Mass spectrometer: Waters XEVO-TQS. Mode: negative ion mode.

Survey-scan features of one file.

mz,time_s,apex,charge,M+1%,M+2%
254.606,349,4.2e6,-,-,-
314.718,349,3.2e6,-,-,-
164.465,349,2.8e6,-,-,-
178.486,349,2.5e6,-,-,-
311.518,349,1.6e6,-,-,-
294.297,352,3.6e6,-,-,-
295.001,352,3.3e6,-,-,-
292.825,352,3.1e6,-,-,-
294.809,352,3.1e6,-,-,-
120.930,352,2.8e6,-,-,-
120.738,352,2.7e6,-,-,-
305.884,352,2.2e6,-,-,-
314.654,352,2.2e6,-,-,-
174.773,352,2.1e6,-,-,-
303.131,352,2.0e6,-,-,-
256.398,352,2.0e6,-,-,-
212.929,354,7.6e6,-,-,-
207.936,354,3.8e6,-,-,-
201.342,354,3.0e6,-,-,-
223.941,354,2.7e6,-,-,-
116.320,354,2.1e6,-,-,-
213.249,354,1.8e6,-,-,-
94.872,354,1.8e6,-,-,-
223.877,357,2.8e6,-,-,-
221.892,357,2.5e6,-,-,-
223.493,357,2.5e6,-,-,-
305.244,357,2.5e6,-,-,-
477.955,357,2.2e6,-,-,-
324.513,357,1.9e6,-,-,-
127.652,357,1.6e6,-,-,-
477.763,357,1.6e6,-,-,-
338.661,360,3.6e6,-,-,-
217.411,360,3.4e6,-,-,-
478.275,360,3.2e6,-,-,-
174.965,360,3.1e6,-,-,-
297.242,360,1.6e6,-,-,-
175.029,360,1.6e6,-,-,-
292.889,362,4.3e6,-,-,-
212.289,362,3.7e6,-,-,-
62.219,362,3.7e6,-,-,-
305.756,362,2.9e6,-,-,-
478.403,362,2.6e6,-,-,-
305.628,362,1.6e6,-,-,-
207.296,362,1.2e6,-,-,-
206.207,365,6.5e6,-,-,-
62.091,365,5.2e6,-,-,-
151.021,365,3.7e6,-,-,-
223.813,365,3.4e6,-,-,-
284.118,365,2.9e6,-,-,-
303.964,365,2.9e6,-,-,-
134.951,365,2.4e6,-,-,-
205.183,365,1.9e6,-,-,-
477.827,365,1.4e6,-,-,-
449.981,367,3.6e6,-,-,-
292.569,367,3.3e6,-,-,-
312.030,367,2.3e6,-,-,-
292.249,367,1.9e6,-,-,-
284.502,367,1.8e6,-,-,-
135.079,367,1.5e6,-,-,-
61.707,370,4.1e6,-,-,-
294.233,370,2.3e6,-,-,-
312.990,370,2.0e6,-,-,-
314.782,370,1.8e6,-,-,-
478.659,370,1.7e6,-,-,-
151.213,373,3.9e6,-,-,-
301.851,373,2.6e6,-,-,-
121.122,373,2.3e6,-,-,-
147.115,375,2.4e6,-,-,-
450.622,375,2.3e6,-,-,-
204.351,375,2.2e6,-,-,-
174.709,375,1.6e6,-,-,-
311.582,375,1.5e6,-,-,-
134.759,378,3.3e6,-,-,-
146.987,378,2.6e6,-,-,-
255.822,378,2.5e6,-,-,-
314.270,378,2.3e6,-,-,-
121.058,378,1.7e6,-,-,-
311.326,381,4.3e6,-,-,-
312.734,381,3.6e6,-,-,-
339.365,381,3.4e6,-,-,-
292.633,381,3.1e6,-,-,-
314.910,381,2.3e6,-,-,-
325.601,381,2.2e6,-,-,-
305.628,381,2.2e6,-,-,-
134.887,381,2.0e6,-,-,-
217.475,381,2.0e6,-,-,-
174.901,381,2.0e6,-,-,-
119.137,381,1.9e6,-,-,-
301.595,381,1.8e6,-,-,-
224.069,381,1.5e6,-,-,-
136.808,381,1.3e6,-,-,-
146.923,383,3.1e6,-,-,-
120.994,383,2.9e6,-,-,-
283.734,383,2.8e6,-,-,-
223.429,383,2.7e6,-,-,-
301.467,383,2.7e6,-,-,-
478.467,383,2.7e6,-,-,-
301.723,383,2.3e6,-,-,-
305.180,383,1.8e6,-,-,-
172.660,383,1.6e6,-,-,-
128.165,383,1.5e6,-,-,-
325.985,383,1.1e6,-,-,-
324.769,386,5.3e6,-,-,-
120.610,386,1.4e6,-,-,-
303.644,388,4.3e6,-,-,-
294.425,388,3.8e6,-,-,-
146.859,388,2.8e6,-,-,-
256.270,388,2.6e6,-,-,-
293.081,388,2.5e6,-,-,-
256.462,388,2.3e6,-,-,-
301.275,388,2.3e6,-,-,-
255.886,388,2.2e6,-,-,-
301.915,388,1.9e6,-,-,-
256.142,388,1.8e6,-,-,-
301.531,388,1.8e6,-,-,-
173.044,388,1.5e6,-,-,-
301.787,388,1.5e6,-,-,-
172.980,388,1.3e6,-,-,-
284.374,391,2.2e6,-,-,-
338.597,391,2.2e6,-,-,-
127.717,391,1.9e6,-,-,-
178.486,391,1.6e6,-,-,-
62.027,394,5.5e6,-,-,-
311.390,394,4.0e6,-,-,-
478.211,394,2.8e6,-,-,-
94.488,394,2.2e6,-,-,-
147.179,394,1.9e6,-,-,-
174.645,394,1.7e6,-,-,-
61.771,396,5.1e6,-,-,-
206.271,396,3.0e6,-,-,-
478.403,396,2.2e6,-,-,-
118.689,396,2.1e6,-,-,-
214.274,399,6.1e6,-,-,-
214.210,399,4.8e6,-,-,-
294.233,399,2.9e6,-,-,-
312.222,399,2.6e6,-,-,-
449.725,399,2.2e6,-,-,-
94.552,399,2.2e6,-,-,-
292.249,399,2.0e6,-,-,-
95.256,399,1.9e6,-,-,-
314.590,399,1.7e6,-,-,-
292.697,402,3.5e6,-,-,-
284.054,402,3.3e6,-,-,-
310.493,402,2.1e6,-,-,-
284.438,402,1.8e6,-,-,-
297.370,402,1.6e6,-,-,-
294.169,402,1.5e6,-,-,-
151.021,404,2.0e6,-,-,-
324.513,404,2.0e6,-,-,-
175.157,404,1.6e6,-,-,-
312.094,407,2.5e6,-,-,-
255.758,407,2.4e6,-,-,-
477.891,407,2.3e6,-,-,-
314.718,407,2.0e6,-,-,-
146.603,407,1.8e6,-,-,-
313.054,407,1.6e6,-,-,-
283.798,407,1.4e6,-,-,-
126.244,410,2.8e6,-,-,-
282.582,410,2.1e6,-,-,-
223.941,410,2.1e6,-,-,-
72.912,412,6.6e6,-,-,-
116.384,412,5.9e6,-,-,-
450.686,412,1.7e6,-,-,-
207.296,412,1.6e6,-,-,-
119.201,412,1.5e6,-,-,-
225.733,412,1.5e6,-,-,-
174.965,412,1.3e6,-,-,-
217.411,412,1.2e6,-,-,-
305.564,415,1.5e6,-,-,-
61.835,417,5.2e6,-,-,-
256.398,417,2.2e6,-,-,-
61.451,417,2.2e6,-,-,-
314.847,417,1.8e6,-,-,-
154.798,417,1.2e6,-,-,-
303.131,417,1.1e6,-,-,-
61.515,420,2.9e6,-,-,-
326.177,420,1.7e6,-,-,-
174.581,420,1.3e6,-,-,-
206.975,423,1.4e6,-,-,-
221.892,425,1.8e6,-,-,-
281.237,425,1.2e6,-,-,-
301.659,428,2.7e6,-,-,-
305.500,428,1.9e6,-,-,-
174.901,428,1.7e6,-,-,-
310.429,428,1.6e6,-,-,-
305.884,428,1.3e6,-,-,-
62.283,431,3.2e6,-,-,-
146.859,431,3.0e6,-,-,-
146.795,431,2.9e6,-,-,-
292.249,431,1.9e6,-,-,-
325.537,431,1.6e6,-,-,-
127.909,431,1.5e6,-,-,-
326.113,431,1.1e6,-,-,-
203.198,433,3.3e6,-,-,-
292.761,433,3.0e6,-,-,-
173.108,433,2.7e6,-,-,-
301.723,433,2.1e6,-,-,-
213.249,433,1.7e6,-,-,-
292.312,433,1.5e6,-,-,-
221.508,433,1.4e6,-,-,-
218.115,433,1.2e6,-,-,-
450.494,436,2.1e6,-,-,-
172.660,436,1.9e6,-,-,-
283.798,436,1.7e6,-,-,-
172.532,436,1.6e6,-,-,-
194.555,436,1.4e6,-,-,-
303.964,439,2.5e6,-,-,-
151.213,439,1.7e6,-,-,-
478.467,439,1.6e6,-,-,-
195.196,439,1.3e6,-,-,-
150.765,439,1.3e6,-,-,-
172.980,441,3.0e6,-,-,-
172.596,441,2.1e6,-,-,-
255.950,444,2.2e6,-,-,-
121.122,444,1.7e6,-,-,-
154.670,444,1.3e6,-,-,-
133.287,446,2.8e6,-,-,-
146.731,446,2.6e6,-,-,-
136.680,446,2.2e6,-,-,-
147.051,446,2.2e6,-,-,-
304.092,446,1.9e6,-,-,-
121.186,446,1.6e6,-,-,-
164.658,449,4.0e6,-,-,-
292.441,449,2.8e6,-,-,-
303.836,449,2.4e6,-,-,-
301.787,449,2.3e6,-,-,-
255.694,449,1.7e6,-,-,-
164.914,452,4.7e6,-,-,-
294.233,452,2.1e6,-,-,-
208.192,454,2.7e6,-,-,-
178.678,454,2.6e6,-,-,-
120.994,454,2.2e6,-,-,-
301.275,454,1.6e6,-,-,-
154.990,454,1.2e6,-,-,-
207.360,457,3.4e6,-,-,-
172.788,457,2.3e6,-,-,-
173.172,457,2.1e6,-,-,-
173.044,457,1.8e6,-,-,-
305.564,457,1.7e6,-,-,-
223.493,457,1.5e6,-,-,-
132.966,460,5.9e6,-,-,-
132.710,460,5.2e6,-,-,-
132.838,460,5.0e6,-,-,-
133.094,460,5.0e6,-,-,-
133.030,460,4.6e6,-,-,-
132.646,460,4.2e6,-,-,-
132.774,460,4.1e6,-,-,-
164.593,460,3.5e6,-,-,-
165.234,460,3.1e6,-,-,-
314.782,460,2.9e6,-,-,-
165.298,460,2.8e6,-,-,-
293.017,460,2.3e6,-,-,-
120.802,460,2.2e6,-,-,-
195.324,460,2.0e6,-,-,-
164.786,462,5.4e6,-,-,-
133.158,462,4.5e6,-,-,-
132.902,462,4.1e6,-,-,-
132.582,462,3.8e6,-,-,-
132.454,462,2.2e6,-,-,-
312.542,462,2.1e6,-,-,-
312.926,462,1.9e6,-,-,-
120.930,462,1.8e6,-,-,-
283.734,462,1.7e6,-,-,-
301.595,462,1.6e6,-,-,-
136.872,462,1.5e6,-,-,-
194.491,465,5.0e6,-,-,-
303.259,465,2.7e6,-,-,-
115.360,465,2.5e6,-,-,-
134.439,465,2.4e6,-,-,-
134.567,465,1.2e6,-,-,-
175.221,468,6.9e6,-,-,-
195.004,468,5.6e6,-,-,-
194.812,468,5.4e6,-,-,-
194.940,468,5.3e6,-,-,-
195.068,468,5.0e6,-,-,-
194.619,468,4.9e6,-,-,-
195.132,468,4.2e6,-,-,-
253.005,468,3.6e6,-,-,-
195.260,468,2.4e6,-,-,-
196.668,468,2.0e6,-,-,-
134.951,468,1.8e6,-,-,-
256.334,468,1.8e6,-,-,-
312.478,468,1.6e6,-,-,-
119.073,468,1.4e6,-,-,-
294.937,470,4.2e6,-,-,-
295.129,470,3.6e6,-,-,-
133.223,470,3.6e6,-,-,-
338.533,470,2.3e6,-,-,-
135.015,470,2.0e6,-,-,-
324.513,470,2.0e6,-,-,-
134.887,470,1.9e6,-,-,-
134.823,470,1.8e6,-,-,-
305.372,470,1.8e6,-,-,-
118.881,470,1.8e6,-,-,-
264.849,470,1.7e6,-,-,-
200.509,470,1.5e6,-,-,-
324.641,473,4.7e6,-,-,-
119.009,473,2.6e6,-,-,-
118.817,473,2.5e6,-,-,-
255.630,473,2.2e6,-,-,-
132.518,473,2.1e6,-,-,-
118.753,473,2.0e6,-,-,-
195.196,475,3.4e6,-,-,-
339.493,475,1.5e6,-,-,-
292.312,478,1.3e6,-,-,-
339.045,481,3.9e6,-,-,-
314.718,481,2.9e6,-,-,-
314.847,481,2.8e6,-,-,-
223.813,481,2.5e6,-,-,-
297.242,481,1.9e6,-,-,-
294.361,481,1.9e6,-,-,-
449.853,481,1.8e6,-,-,-
314.462,481,1.8e6,-,-,-
324.833,483,6.9e6,-,-,-
311.133,483,5.8e6,-,-,-
174.901,483,4.9e6,-,-,-
310.621,483,4.7e6,-,-,-
339.109,483,4.3e6,-,-,-
296.922,483,3.8e6,-,-,-
236.745,483,3.5e6,-,-,-
297.114,483,3.4e6,-,-,-
339.365,483,3.3e6,-,-,-
296.858,483,3.0e6,-,-,-
314.782,483,2.7e6,-,-,-
325.537,483,2.7e6,-,-,-
198.973,483,2.5e6,-,-,-
254.542,483,2.1e6,-,-,-
236.809,483,2.0e6,-,-,-
314.526,483,1.9e6,-,-,-
303.323,483,1.9e6,-,-,-
325.793,483,1.5e6,-,-,-
311.774,483,1.4e6,-,-,-
324.961,486,6.3e6,-,-,-
311.070,486,6.2e6,-,-,-
211.201,486,4.7e6,-,-,-
210.689,486,3.8e6,-,-,-
338.981,486,3.6e6,-,-,-
174.645,486,3.5e6,-,-,-
466.561,486,3.4e6,-,-,-
233.031,486,3.3e6,-,-,-
194.363,486,3.0e6,-,-,-
325.921,486,2.9e6,-,-,-
232.775,486,2.9e6,-,-,-
466.497,486,2.9e6,-,-,-
338.597,486,2.8e6,-,-,-
325.601,486,2.8e6,-,-,-
311.582,486,2.5e6,-,-,-
232.967,486,2.2e6,-,-,-
224.773,486,2.1e6,-,-,-
292.569,486,2.1e6,-,-,-
312.862,486,1.7e6,-,-,-
264.977,486,1.7e6,-,-,-
211.073,489,7.0e6,-,-,-
325.089,489,6.9e6,-,-,-
311.005,489,6.7e6,-,-,-
325.153,489,6.7e6,-,-,-
210.753,489,6.4e6,-,-,-
325.281,489,6.4e6,-,-,-
211.009,489,4.9e6,-,-,-
338.917,489,4.6e6,-,-,-
311.390,489,4.4e6,-,-,-
211.265,489,4.1e6,-,-,-
338.789,489,3.9e6,-,-,-
210.497,489,3.8e6,-,-,-
210.881,489,3.5e6,-,-,-
311.454,489,3.5e6,-,-,-
297.050,489,3.1e6,-,-,-
466.817,489,2.8e6,-,-,-
210.561,489,2.4e6,-,-,-
312.798,489,2.3e6,-,-,-
264.913,489,2.2e6,-,-,-
326.113,489,2.1e6,-,-,-
312.350,489,2.0e6,-,-,-
284.182,489,1.4e6,-,-,-
311.326,491,6.5e6,-,-,-
194.748,491,6.3e6,-,-,-
190.586,491,6.3e6,-,-,-
325.345,491,5.6e6,-,-,-
194.684,491,5.5e6,-,-,-
190.522,491,4.8e6,-,-,-
339.173,491,4.3e6,-,-,-
191.290,491,4.1e6,-,-,-
210.817,491,4.1e6,-,-,-
210.625,491,3.5e6,-,-,-
210.945,491,3.5e6,-,-,-
191.354,491,2.7e6,-,-,-
312.542,491,2.5e6,-,-,-
311.518,491,2.5e6,-,-,-
293.081,491,1.8e6,-,-,-
326.305,491,1.7e6,-,-,-
264.657,491,1.6e6,-,-,-
190.906,494,7.4e6,-,-,-
191.098,494,7.3e6,-,-,-
191.162,494,7.3e6,-,-,-
190.778,494,6.7e6,-,-,-
191.226,494,6.3e6,-,-,-
190.650,494,5.9e6,-,-,-
165.042,494,3.1e6,-,-,-
124.195,494,2.1e6,-,-,-
191.034,497,6.8e6,-,-,-
